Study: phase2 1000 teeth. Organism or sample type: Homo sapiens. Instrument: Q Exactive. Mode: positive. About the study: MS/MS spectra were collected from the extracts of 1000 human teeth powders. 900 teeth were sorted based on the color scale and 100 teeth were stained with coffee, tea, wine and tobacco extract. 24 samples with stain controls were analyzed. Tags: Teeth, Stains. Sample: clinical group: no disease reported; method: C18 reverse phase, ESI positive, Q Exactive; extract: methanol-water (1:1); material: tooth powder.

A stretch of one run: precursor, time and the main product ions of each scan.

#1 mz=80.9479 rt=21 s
[80.9480,1000 | 79.0545,70 | 79.0184,10 | 78.0706,8]

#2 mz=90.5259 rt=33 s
[79.0181,1000 | 88.0233,564]

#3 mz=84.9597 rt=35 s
[84.9598,1000 | 85.0397,168 | 85.0285,135 | 85.0762,126 | 85.0475,119 | 85.0648,50 | 85.0841,34]

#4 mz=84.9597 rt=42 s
[84.9598,1000 | 81.9508,8]

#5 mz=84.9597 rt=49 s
[84.9598,1000 | 85.0475,107 | 85.0285,101 | 85.0398,92 | 85.0761,86 | 85.0650,17 | 85.0843,16]

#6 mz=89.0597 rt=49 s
[87.0041,1000 | 89.0598,173]

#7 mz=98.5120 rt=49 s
[87.0041,1000 | 90.9477,118 | 96.0093,109 | 77.9990,74]

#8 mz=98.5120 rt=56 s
[87.0041,1000 | 90.9477,117 | 96.0093,105 | 77.9989,71]

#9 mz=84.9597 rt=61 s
[84.9598,1000 | 85.0477,108 | 85.0285,100 | 85.0399,85 | 85.0761,78 | 85.0648,34 | 85.0843,29]

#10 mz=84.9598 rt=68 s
[84.9598,1000 | 77.9640,9]

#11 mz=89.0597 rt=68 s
[87.0041,1000 | 89.0597,334]

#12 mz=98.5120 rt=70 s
[87.0041,1000 | 90.9477,126 | 96.0094,102 | 77.9989,86]

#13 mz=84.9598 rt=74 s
[84.9598,1000 | 76.0984,8]

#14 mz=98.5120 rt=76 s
[87.0041,1000 | 90.9478,114 | 96.0094,111 | 77.9990,66]

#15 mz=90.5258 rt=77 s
[79.0180,1000 | 88.0231,568]

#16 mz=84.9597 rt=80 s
[84.9598,1000 | 85.0761,107 | 85.0475,90 | 85.0399,89 | 85.0286,83 | 85.0648,22]

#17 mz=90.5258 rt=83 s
[79.0180,1000 | 88.0232,474]

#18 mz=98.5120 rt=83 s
[87.0041,1000 | 96.0093,114 | 90.9476,111 | 77.9989,56]

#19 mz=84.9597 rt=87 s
[84.9598,1000 | 85.0475,105 | 85.0398,100 | 85.0760,88 | 85.0283,86 | 85.0650,20 | 85.0839,12]

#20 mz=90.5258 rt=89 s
[79.0181,1000 | 88.0232,518]

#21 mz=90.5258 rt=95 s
[79.0180,1000 | 88.0232,509]

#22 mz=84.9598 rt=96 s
[84.9598,1000 | 85.0397,128 | 85.0762,99 | 85.0474,91 | 85.0285,65 | 85.0649,48 | 85.0843,17]

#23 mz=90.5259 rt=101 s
[79.0181,1000 | 88.0233,589]

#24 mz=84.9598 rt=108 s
[84.9598,1000 | 85.0398,159 | 85.0285,112 | 85.0762,110 | 85.0479,89 | 85.0649,27 | 85.0842,14]

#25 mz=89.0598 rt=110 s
[87.0041,1000]

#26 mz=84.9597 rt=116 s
[84.9598,1000 | 83.0748,16]

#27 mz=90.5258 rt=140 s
[79.0180,1000 | 88.0232,613 | 76.5154,421 | 79.6912,32]

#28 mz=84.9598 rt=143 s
[84.9598,1000 | 85.0397,200 | 85.0762,146 | 85.0479,96 | 85.0647,94 | 85.0287,49 | 85.0842,31]

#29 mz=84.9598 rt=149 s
[84.9598,1000 | 85.0398,172 | 85.0762,131 | 85.0475,50 | 85.0286,47 | 85.0650,27]

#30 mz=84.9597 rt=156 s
[84.9598,1000 | 75.0963,20]

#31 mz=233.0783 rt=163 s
[233.0785,1000 | 120.0809,499 | 86.0965,177 | 204.9332,13]

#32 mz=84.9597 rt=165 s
[84.9598,1000 | 85.0398,230 | 85.0762,147 | 85.0475,55 | 85.0286,52 | 85.0648,27]

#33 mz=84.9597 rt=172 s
[84.9598,1000 | 81.8941,22]

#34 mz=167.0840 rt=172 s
[139.0584,1000 | 84.9598,715 | 138.0549,305 | 102.9702,213 | 120.9808,145 | 143.9967,66 | 95.0684,54 | 94.0653,26 | 125.9861,22 | 121.0477,21]

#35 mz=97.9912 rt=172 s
[87.0041,1000 | 90.9476,118 | 81.0700,101 | 96.0091,101]

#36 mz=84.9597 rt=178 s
[84.9599,1000 | 81.0939,23]

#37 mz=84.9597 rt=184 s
[84.9598,1000 | 85.0398,146 | 85.0762,128 | 85.0476,56 | 85.0649,46 | 85.0284,44]

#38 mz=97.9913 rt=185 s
[87.0042,1000 | 81.0449,117 | 88.8767,93]

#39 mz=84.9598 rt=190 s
[84.9598,1000 | 85.0760,176 | 85.0397,153 | 85.0283,121 | 85.0476,116]

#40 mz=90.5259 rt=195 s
[79.0181,1000 | 88.0235,551 | 76.5155,463 | 79.8266,61]
